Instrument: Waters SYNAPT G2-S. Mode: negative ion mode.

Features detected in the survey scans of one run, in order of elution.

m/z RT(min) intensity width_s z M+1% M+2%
848.203 6.39 1.7e3 6 1 29 -
922.208 6.39 1.3e3 11 - - -
640.228 6.39 1.1e3 7 - - -
734.212 6.39 1.1e3 7 - - -
802.199 6.39 7.9e2 12 - - -
990.194 6.39 7.7e2 11 - - -
644.310 6.39 7.6e2 5 1 33 -
543.280 6.39 7.1e2 7 - - -
916.192 6.39 6.6e2 6 - - -
776.202 6.39 6.4e2 4 - - -
870.190 6.39 4.2e2 9 - - -
353.135 6.41 1.7e3 5 - - -
578.239 6.41 1.4e3 8 - - -
1047.525 6.41 1.2e3 5 - - -
568.203 6.41 9.7e2 8 1 42 -
776.208 6.41 4.1e2 11 - - -
984.178 6.41 3.8e2 8 - - -
694.286 6.41 3.7e2 9 - - -
614.208 6.44 2.0e3 9 1 40 21
1181.510 6.44 1.5e3 8 - - -
514.565 6.44 1.2e3 9 - - -
514.967 6.44 8.0e2 8 - - -
1135.511 6.44 5.4e2 7 1 36 -
1183.517 6.44 5.1e2 8 - - -
663.181 6.44 4.5e2 5 - - -
1109.504 6.44 3.6e2 7 - - -
1067.530 6.46 2.8e3 6 1 47 40
1113.526 6.46 2.5e3 5 1 56 30
515.777 6.46 2.2e3 7 - - -
1189.529 6.46 1.9e3 8 1 39 -
542.280 6.46 1.7e3 6 - - -
1068.529 6.46 1.4e3 5 1 82 18
1083.484 6.46 8.1e2 5 - - -
513.768 6.46 6.0e2 7 - - -
514.686 6.47 2.0e3 9 - - -
645.244 6.47 1.8e3 10 1 39 -
500.270 6.47 1.7e3 5 - - -
627.300 6.47 1.0e3 10 - - -
682.194 6.47 8.3e2 10 - - -
547.294 6.47 7.6e2 9 - - -
